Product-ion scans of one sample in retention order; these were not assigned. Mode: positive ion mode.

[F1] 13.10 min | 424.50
Peak m/z	159.118	235.149	245.158	253.161	271.172	317.227	335.238	336.244	337.248	353.250	354.255	355.260	356.267	371.261	372.264	373.268	389.271	390.271	391.277	407.277	408.292	409.193
Relative intensity	5	6	8	7	11	11	33	11	5	100	32	15	5	40	9	16	52	17	13	13	6	6

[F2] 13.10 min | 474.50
Peak m/z	147.066	207.032	221.086	281.055	341.018	342.019	343.021	369.121	429.090	429.260	430.088	430.277	431.283	445.118	446.127	446.297	447.113	454.306	459.170	462.160	464.281	469.207
Relative intensity	29	25	31	24	100	27	23	27	63	77	35	34	58	79	41	43	25	21	24	30	35	21

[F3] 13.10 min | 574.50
Peak m/z	112.896	221.082	541.140	551.226	552.270	553.281	554.299	555.252	555.325	557.254	559.125	560.245	560.326	561.284	562.174	562.323	565.265	566.279	567.278	569.283	571.792	572.406
Relative intensity	31	31	28	59	100	33	51	57	37	27	41	60	27	31	37	37	52	54	37	74	29	29

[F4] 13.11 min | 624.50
Peak m/z	162.018	179.047	221.082	233.059	266.999	268.991	281.049	303.231	308.088	345.141	355.066	356.066	357.069	445.229	499.277	610.176	610.340	611.179	612.182	613.178	614.182	617.343
Relative intensity	8	26	18	12	11	8	18	12	37	15	63	26	15	16	27	100	12	71	47	24	8	9

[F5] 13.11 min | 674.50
Peak m/z	366.138	429.094	430.090	431.096	537.241	650.296	651.342	653.315	654.327	657.244	657.366	658.242	660.404	665.353	666.286	667.282	668.279	669.194	669.289	670.195	670.285	671.374
Relative intensity	6	9	8	5	6	7	5	9	9	28	9	10	11	5	100	47	21	12	10	6	6	6

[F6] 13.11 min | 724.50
Peak m/z	184.074	699.062	701.385	703.584	704.202	704.256	704.400	706.257	707.323	707.408	708.328	709.375	711.192	713.327	715.382	716.378	717.346	717.395	718.429	719.243	720.253	721.201
Relative intensity	98	40	51	82	41	61	31	54	92	51	79	38	82	61	41	48	34	68	62	79	72	100

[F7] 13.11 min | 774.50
Peak m/z	355.185	371.162	561.247	751.791	752.443	755.428	758.214	759.196	759.246	759.376	760.218	760.268	760.587	761.424	761.476	762.453	763.388	767.038	767.444	769.418	769.954	770.511
Relative intensity	27	37	42	31	35	40	100	38	27	42	47	33	36	27	33	40	31	40	65	34	27	27

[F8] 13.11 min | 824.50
Peak m/z	120.079	159.095	373.269	389.267	407.273	429.258	430.262	431.268	445.232	795.562	803.419	804.133	805.431	809.261	809.422	813.435	813.550	814.564	815.579	819.283	821.405	822.378
Relative intensity	18	18	17	19	18	100	36	35	59	17	21	31	19	25	18	18	17	22	17	27	15	25

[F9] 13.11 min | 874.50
Peak m/z	120.080	445.231	446.238	447.232	657.244	749.392	851.494	852.501	853.056	853.255	853.517	854.285	854.518	855.364	855.458	857.116	858.485	859.238	859.439	863.446	864.743	868.408
Relative intensity	7	100	43	10	11	7	64	32	14	10	14	7	12	7	8	15	11	10	13	16	10	9

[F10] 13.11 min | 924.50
Peak m/z	138.056	204.087	366.141	657.231	825.458	885.894	887.399	888.195	903.491	905.493	907.400	909.249	909.909	910.754	911.949	912.567	912.816	912.952	914.147	916.552	916.922	920.492
Relative intensity	46	78	76	47	50	52	52	51	61	61	53	88	100	80	78	53	55	53	53	53	47	50

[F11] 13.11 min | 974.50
Peak m/z	204.087	274.091	366.142	657.228	927.497	929.997	942.406	952.427	956.502	957.521	959.456	964.475	966.407	969.403	971.513	971.961	972.205
Relative intensity	77	63	83	53	57	59	55	63	59	52	51	54	54	60	66	58	100

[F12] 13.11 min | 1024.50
Peak m/z	204.085	274.091	366.139	657.237	1000.768	1002.056	1002.519	1002.972	1005.156	1006.399	1008.232	1009.534	1010.279	1010.777	1011.061	1011.279	1012.515	1013.186	1013.459	1013.879	1015.851	1020.433
Relative intensity	67	56	100	58	60	49	54	51	57	61	70	59	57	47	51	53	51	49	53	49	67	47

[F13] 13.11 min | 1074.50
Peak m/z	204.089	274.096	366.139	657.245	658.256	1050.653	1050.780	1051.016	1051.268	1052.801	1053.528	1054.521	1055.664	1056.151	1060.114	1061.006	1063.251	1064.036	1066.388	1066.825	1069.107	1070.556
Relative intensity	53	49	80	82	44	53	80	100	50	63	55	62	43	45	52	45	45	52	55	42	44	51

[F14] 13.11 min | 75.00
Peak m/z	53.001	53.037	54.004	54.032	55.052	58.030	59.048	60.051	61.029	65.039	69.045	70.064
Relative intensity	6	5	8	3	7	5	100	10	10	9	9	5

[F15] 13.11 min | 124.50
Peak m/z	55.055	58.065	59.050	59.072	65.039	69.071	72.082	73.065	77.038	80.049	81.070	83.057	84.958	91.057	100.080	100.110	107.071	108.083	118.086	119.086	121.029	122.098
Relative intensity	8	39	26	9	18	7	16	19	11	8	6	7	9	8	8	7	9	7	100	6	14	8

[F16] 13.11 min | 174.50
Peak m/z	65.040	73.065	77.040	84.961	91.057	93.069	105.036	105.069	107.077	121.031	133.104	135.049	135.108	145.073	149.024	150.027	151.114	156.088	158.096	159.088	162.112	163.129
Relative intensity	37	34	50	66	42	41	36	51	42	49	35	54	36	42	100	32	32	31	34	39	47	44

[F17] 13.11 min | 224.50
Peak m/z	55.055	67.055	81.071	93.069	95.087	105.035	109.101	133.102	149.025	159.067	161.094	163.074	175.149	177.130	193.162	205.158	206.166	211.169	217.109	219.174	220.181	222.118
Relative intensity	19	25	29	24	35	27	18	22	100	40	19	43	32	22	21	87	26	24	29	26	22	23

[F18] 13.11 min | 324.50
Peak m/z	112.896	131.079	133.097	149.021	195.125	203.118	261.181	267.153	285.177	293.171	297.180	301.220	305.099	315.197	316.205	316.243	317.134	317.252	318.285	320.298	321.139	321.299
Relative intensity	23	19	25	19	22	23	20	24	22	21	51	38	24	100	35	33	34	40	36	65	21	22

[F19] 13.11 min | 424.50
Peak m/z	185.119	186.121	203.130	243.141	245.155	271.169	297.242	307.243	317.228	335.239	336.246	353.250	354.251	355.263	371.260	372.265	373.276	389.268	390.273	391.284	407.280	408.285
Relative intensity	65	12	9	8	8	12	13	11	12	31	8	100	31	28	45	12	26	56	12	13	29	10

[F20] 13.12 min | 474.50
Peak m/z	147.064	221.084	341.015	342.018	369.117	412.284	429.082	429.259	430.092	430.269	431.080	431.270	432.275	445.122	446.116	446.289	447.280	448.294	459.193	464.282	466.318	467.195
Relative intensity	19	21	59	31	26	31	40	83	23	21	27	100	28	75	28	25	21	22	27	36	22	28

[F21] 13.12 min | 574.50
Peak m/z	318.711	484.186	513.198	524.211	550.297	551.213	551.278	552.275	553.284	554.203	557.121	560.232	560.264	561.163	561.259	562.228	563.350	565.266	567.290	569.293	571.268	572.406
Relative intensity	22	28	27	32	26	29	22	94	53	29	68	45	31	26	41	26	26	100	24	69	39	26

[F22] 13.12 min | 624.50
Peak m/z	162.022	179.049	221.083	233.061	303.231	308.092	309.100	345.144	355.070	356.066	357.070	499.283	500.290	501.295	605.271	610.181	611.181	611.299	612.190	613.186	614.179	615.312
Relative intensity	12	28	19	14	12	52	12	26	69	35	22	39	14	11	16	100	60	14	33	29	13	11

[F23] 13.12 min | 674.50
Peak m/z	221.085	341.024	429.087	430.098	537.237	651.328	652.320	653.381	657.237	661.293	664.168	664.459	665.233	666.282	666.431	667.283	668.299	669.208	669.297	669.352	670.343	671.291
Relative intensity	7	8	13	7	7	15	20	8	14	13	7	10	8	100	10	47	52	15	8	26	12	14

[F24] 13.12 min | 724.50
Peak m/z	184.074	684.414	701.192	702.359	703.578	704.250	705.142	705.454	706.247	706.445	707.336	708.428	710.482	711.355	712.369	713.314	713.399	714.119	718.382	719.245	719.427	721.221
Relative intensity	41	20	48	31	100	77	55	21	35	38	31	27	21	21	17	31	21	26	55	42	17	33

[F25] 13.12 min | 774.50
Peak m/z	129.100	184.069	281.054	369.139	371.161	725.390	751.372	755.389	755.454	758.233	759.206	760.221	760.569	762.209	762.383	762.453	763.163	768.047	768.467	769.355	770.432	771.424
Relative intensity	18	18	23	25	37	22	25	26	19	100	45	32	26	18	19	25	19	19	25	17	36	33

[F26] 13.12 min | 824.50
Peak m/z	353.247	389.273	407.283	424.299	429.259	430.265	431.278	445.236	657.223	802.314	803.384	804.475	805.525	806.403	806.840	810.246	811.464	813.547	815.451	816.398	817.590	821.554
Relative intensity	12	20	11	17	100	22	24	55	15	17	12	12	13	21	13	12	17	32	11	30	15	12

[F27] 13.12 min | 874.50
Peak m/z	120.081	366.140	445.237	446.239	447.246	832.476	839.905	846.474	850.638	851.506	852.530	853.508	854.437	854.520	855.520	859.798	860.667	861.021	867.472	869.816	872.452	872.832
Relative intensity	7	9	100	36	14	7	8	9	11	52	17	25	6	6	6	7	6	12	7	11	14	6

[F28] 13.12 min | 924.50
Peak m/z	86.096	138.055	204.087	274.096	292.104	366.139	657.230	814.525	884.249	901.401	907.133	908.367	908.940	910.511	914.122	914.227	918.290	920.096	921.000	921.683	921.987	922.515
Relative intensity	47	54	58	47	44	75	59	51	49	45	67	44	48	50	48	52	86	60	60	44	62	100

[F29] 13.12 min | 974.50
Peak m/z	138.055	204.086	274.096	366.140	657.233	698.310	902.269	950.015	950.994	953.206	954.546	958.344	958.477	959.609	962.514	968.193
Relative intensity	33	37	52	100	52	43	33	33	33	36	32	68	35	33	32	32

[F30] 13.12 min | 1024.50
Peak m/z	204.085	274.091	292.100	366.138	657.230	973.323	999.012	1001.393	1003.674	1004.023	1005.169	1005.871	1006.663	1006.814	1010.822	1011.827	1012.477	1012.626	1014.283	1015.361	1021.294	1021.440
Relative intensity	53	38	47	76	100	43	38	41	40	40	40	38	65	45	55	38	54	38	39	38	45	37

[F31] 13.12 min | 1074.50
Peak m/z	204.084	366.143	657.233	937.622	1050.531	1050.645	1050.781	1050.890	1051.011	1051.139	1051.527	1053.579	1055.765	1055.884	1056.030	1058.236	1062.362	1064.968	1065.771	1068.443	1070.532	1070.748
Relative intensity	46	74	100	46	46	49	41	50	42	44	64	42	55	54	56	52	52	40	58	54	48	44

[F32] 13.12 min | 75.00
Peak m/z	53.002	53.037	55.057	58.065	59.049	60.055	60.079	61.036	65.037	69.044	70.066	72.043	72.081
Relative intensity	16	2	7	9	100	10	8	23	3	17	2	3	7

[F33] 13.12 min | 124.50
Peak m/z	58.067	59.050	59.072	61.031	65.039	66.049	69.034	73.066	77.041	79.055	84.957	91.053	93.065	106.068	107.077	109.072	115.093	118.087	119.088	120.094	121.030	122.093
Relative intensity	37	40	18	6	39	6	7	30	6	11	7	14	13	6	15	8	14	100	17	7	15	18

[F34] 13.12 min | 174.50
Peak m/z	79.053	81.069	84.959	93.065	105.036	105.071	107.049	115.059	121.084	128.060	130.067	131.087	133.069	133.101	135.048	149.025	150.031	152.145	162.112	163.041	167.088	170.099
Relative intensity	28	26	26	27	32	53	44	46	31	36	31	28	32	26	79	100	27	32	47	33	32	46

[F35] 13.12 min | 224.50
Peak m/z	55.054	67.053	69.069	95.084	105.034	109.101	133.101	149.021	159.064	163.075	165.053	175.150	177.054	193.157	205.157	206.163	207.167	209.150	211.171	217.109	219.174	220.181
Relative intensity	22	28	21	28	18	20	21	100	45	33	26	36	19	50	68	24	21	26	62	25	32	61

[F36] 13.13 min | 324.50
Peak m/z	112.895	133.101	212.848	269.193	271.207	291.225	294.228	297.189	302.154	305.153	309.168	311.231	313.186	315.204	316.245	317.122	318.278	319.153	319.229	320.297	321.134	321.300
Relative intensity	33	27	21	35	20	20	19	61	26	39	22	29	24	100	70	34	55	39	38	72	45	22

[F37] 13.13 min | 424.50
Peak m/z	185.125	213.165	243.139	245.154	271.172	307.244	317.230	335.238	336.246	337.258	353.251	354.251	355.266	371.262	372.268	373.278	374.278	389.272	390.278	391.282	407.284	408.288
Relative intensity	7	6	14	7	9	12	9	31	9	8	100	29	24	43	11	29	7	62	18	18	39	11

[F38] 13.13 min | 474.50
Peak m/z	147.063	207.029	221.084	281.048	341.014	342.022	343.014	369.124	429.091	429.261	430.089	430.272	431.271	432.280	445.120	446.120	446.289	447.117	448.297	453.103	464.286	471.315
Relative intensity	26	20	28	21	62	26	22	33	47	90	23	39	100	25	61	24	27	27	22	20	42	22

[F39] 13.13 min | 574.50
Peak m/z	133.085	445.224	503.234	525.163	550.301	551.236	551.301	552.275	553.295	555.338	557.089	557.130	558.123	560.245	560.339	561.244	562.337	565.289	566.277	569.272	570.151	571.271
Relative intensity	35	45	30	28	35	50	32	100	79	27	27	29	32	67	27	34	54	40	27	79	27	27

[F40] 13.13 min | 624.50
Peak m/z	162.022	179.048	221.084	233.060	267.003	281.054	303.237	308.093	345.147	355.070	356.071	357.068	379.241	499.287	500.288	609.354	610.181	610.317	611.183	612.180	613.190	620.277
Relative intensity	13	27	23	11	11	9	12	40	16	64	31	17	9	30	10	10	100	13	62	47	18	8

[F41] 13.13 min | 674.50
Peak m/z	341.019	355.079	429.088	430.089	537.239	540.259	650.279	652.317	653.325	657.250	658.335	659.251	664.336	665.175	666.282	667.282	668.288	669.204	669.287	669.349	670.365	672.183
Relative intensity	6	7	15	12	7	6	9	16	7	16	7	9	12	7	100	29	33	14	10	34	8	6

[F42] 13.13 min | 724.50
Peak m/z	184.070	301.112	527.290	552.268	576.214	692.993	701.390	702.266	703.578	704.239	705.128	706.232	707.342	708.196	708.317	709.018	709.303	716.388	719.257	719.409	721.201	721.269
Relative intensity	64	29	34	35	27	37	45	35	100	68	33	35	55	38	63	40	88	33	25	30	38	25

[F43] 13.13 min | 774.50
Peak m/z	159.088	281.056	353.245	369.161	371.164	445.235	674.354	754.449	758.228	758.477	759.235	759.364	760.224	761.229	764.470	765.480	766.443	767.046	768.232	769.338	771.456	772.272
Relative intensity	31	31	30	48	63	90	41	48	100	39	56	87	93	78	29	39	44	37	29	52	61	34

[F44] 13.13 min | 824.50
Peak m/z	353.250	355.263	371.260	373.270	389.270	390.283	391.288	407.283	429.263	430.265	431.276	432.278	445.238	804.150	805.405	808.383	813.550	813.597	814.601	814.883	815.550	819.435
Relative intensity	12	8	8	7	18	7	11	20	100	28	28	12	49	8	10	7	15	8	10	7	10	9

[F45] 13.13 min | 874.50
Peak m/z	120.083	366.144	445.236	446.240	447.236	657.236	848.345	851.316	851.503	852.500	853.510	854.526	857.445	857.968	858.766	859.996	861.279	862.469	863.513	867.376	869.410	871.426
Relative intensity	4	7	100	37	16	6	5	5	53	24	19	15	5	6	5	5	5	5	4	4	5	5

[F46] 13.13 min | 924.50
Peak m/z	274.093	366.137	539.231	657.242	887.450	899.637	905.472	906.429	908.436	909.710	910.284	910.557	911.672	912.122	913.880	915.425	916.046	916.812	917.557	920.486	920.974	922.487
Relative intensity	59	65	53	85	56	56	54	57	68	77	51	73	60	57	85	82	79	74	100	68	80	63

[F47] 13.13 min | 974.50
Peak m/z	204.085	274.091	366.137	383.154	657.233	961.508	966.890	967.310	972.136	972.246	972.465	972.567
Relative intensity	50	44	100	40	50	40	39	37	58	46	43	47

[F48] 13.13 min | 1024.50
Peak m/z	274.094	366.142	657.243	959.613	993.037	1001.042	1002.387	1003.921	1004.832	1006.794	1007.388	1007.620	1008.612	1009.151	1009.532	1009.681	1010.142	1010.301	1010.551	1013.694	1015.340	1015.932
Relative intensity	44	100	68	39	40	52	46	50	43	45	51	42	40	44	62	40	62	47	43	50	39	39

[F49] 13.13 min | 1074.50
Peak m/z	204.087	366.137	657.239	1049.186	1050.648	1050.782	1050.919	1051.033	1051.719	1052.380	1053.880	1055.161	1055.393	1055.530	1055.628	1056.168	1060.781	1061.031	1064.105	1065.162	1070.766	1072.643
Relative intensity	62	81	100	49	55	85	42	60	41	42	49	46	49	51	49	55	55	39	46	39	43	79

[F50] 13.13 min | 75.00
Peak m/z	53.003	58.066	58.870	59.050	60.051	60.083	61.031	69.045	70.048	70.065	71.054	72.082	73.065
Relative intensity	13	5	4	100	15	6	18	11	5	9	4	5	2

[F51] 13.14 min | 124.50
Peak m/z	58.066	59.051	59.074	65.040	67.052	71.047	72.082	73.066	77.039	79.056	81.071	84.048	84.958	91.056	92.050	106.072	107.077	114.094	118.086	120.083	121.031	122.095
Relative intensity	38	56	22	27	10	13	29	19	10	12	9	13	8	11	8	13	14	12	100	20	47	23

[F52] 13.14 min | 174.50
Peak m/z	73.064	84.960	93.070	105.035	105.070	133.064	135.045	135.101	137.093	149.025	150.027	151.113	152.067	152.140	158.100	158.155	162.107	163.042	163.075	163.123	170.099	171.154
Relative intensity	29	21	30	19	19	24	38	31	22	100	30	21	20	24	24	27	28	27	41	20	50	33

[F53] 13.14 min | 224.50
Peak m/z	81.069	93.069	95.086	119.085	121.029	131.092	133.100	149.023	150.025	155.071	159.064	163.075	169.084	175.149	193.156	203.059	205.157	206.160	207.040	211.171	217.107	220.181
Relative intensity	17	17	32	15	15	15	17	100	19	17	25	23	14	31	27	14	57	14	16	17	17	23

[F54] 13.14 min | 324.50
Peak m/z	112.899	159.080	197.927	199.172	251.193	269.194	277.220	283.184	285.168	297.187	299.197	301.144	309.132	313.186	314.173	315.202	316.248	317.117	318.279	319.229	320.295	321.304
Relative intensity	21	23	21	22	27	21	28	22	26	40	19	22	29	23	31	100	82	22	46	19	56	27

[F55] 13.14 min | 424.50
Peak m/z	213.164	243.138	245.152	253.161	271.171	307.240	308.247	317.224	335.240	336.244	353.249	354.252	355.262	371.260	372.262	373.275	389.271	390.271	391.284	407.279	408.281	414.302
Relative intensity	6	14	6	5	10	16	6	6	32	9	100	36	20	45	15	19	61	22	12	47	18	7

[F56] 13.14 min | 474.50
Peak m/z	207.030	221.087	341.014	342.021	369.123	412.285	428.284	429.084	429.262	430.096	430.269	431.087	431.280	445.118	446.125	446.287	448.304	453.101	453.208	457.168	464.288	466.315
Relative intensity	29	26	90	21	32	33	22	65	100	33	43	27	76	82	27	40	25	24	23	25	35	29

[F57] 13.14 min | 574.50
Peak m/z	112.896	221.090	483.190	484.200	541.136	551.222	552.270	553.222	555.348	557.116	557.242	559.129	559.218	560.244	560.444	561.270	562.325	563.319	564.336	569.300	570.296	571.284
Relative intensity	48	35	61	45	74	41	62	89	41	62	52	41	62	52	38	96	100	35	86	69	62	35

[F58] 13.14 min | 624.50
Peak m/z	147.068	162.024	179.050	221.086	222.083	281.053	303.234	308.093	345.146	355.071	356.076	357.073	415.039	445.244	499.291	610.188	610.337	611.192	612.185	612.233	613.190	613.325
Relative intensity	11	9	34	27	9	17	20	44	10	78	16	19	12	11	33	100	9	69	37	12	27	15

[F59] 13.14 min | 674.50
Peak m/z	341.017	355.071	429.088	429.260	430.088	445.248	483.188	617.060	635.058	650.323	651.344	653.378	657.239	660.419	666.279	667.308	668.284	669.189	669.358	670.357	671.316	672.371
Relative intensity	31	28	47	14	24	17	24	15	16	20	16	21	31	14	100	29	27	18	73	23	31	14

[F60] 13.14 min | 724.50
Peak m/z	184.070	262.755	407.280	445.227	446.240	483.186	576.237	682.423	701.320	703.533	703.577	704.244	704.465	707.294	707.379	708.389	711.404	713.371	716.392	717.262	721.269	721.481
Relative intensity	40	14	27	34	22	24	29	22	18	32	66	52	34	25	23	100	23	41	27	18	23	18

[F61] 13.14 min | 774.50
Peak m/z	355.184	369.140	371.161	373.173	429.261	431.270	445.235	446.236	751.451	752.459	753.390	758.198	758.256	759.221	760.225	760.439	761.441	763.443	764.587	767.349	768.563	769.394
Relative intensity	33	21	42	28	31	23	100	46	39	36	23	23	20	96	23	48	60	23	35	20	25	45

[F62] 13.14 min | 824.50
Peak m/z	353.254	355.258	371.259	389.272	391.290	407.282	408.289	424.305	429.263	430.266	431.274	432.280	445.238	807.416	808.923	809.148	809.445	813.545	814.559	815.565	818.424	820.445
Relative intensity	14	9	9	28	8	45	10	10	100	29	27	9	72	15	10	9	14	18	11	19	9	17

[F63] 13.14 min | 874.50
Peak m/z	129.104	445.235	446.237	447.239	657.234	770.342	819.474	851.507	852.501	853.512	854.521	855.579	857.223	862.227	864.189	864.418	864.802	865.304	866.844	869.472	870.920	872.449
Relative intensity	4	100	29	17	4	3	4	40	28	15	8	4	3	4	5	5	4	3	4	4	5	3

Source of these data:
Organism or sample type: Homo sapiens
Acquired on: TripleTOF 5600+
Method: SWATH positive mode
Material: serum
Clinical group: NASH without carcinoma
Dataset: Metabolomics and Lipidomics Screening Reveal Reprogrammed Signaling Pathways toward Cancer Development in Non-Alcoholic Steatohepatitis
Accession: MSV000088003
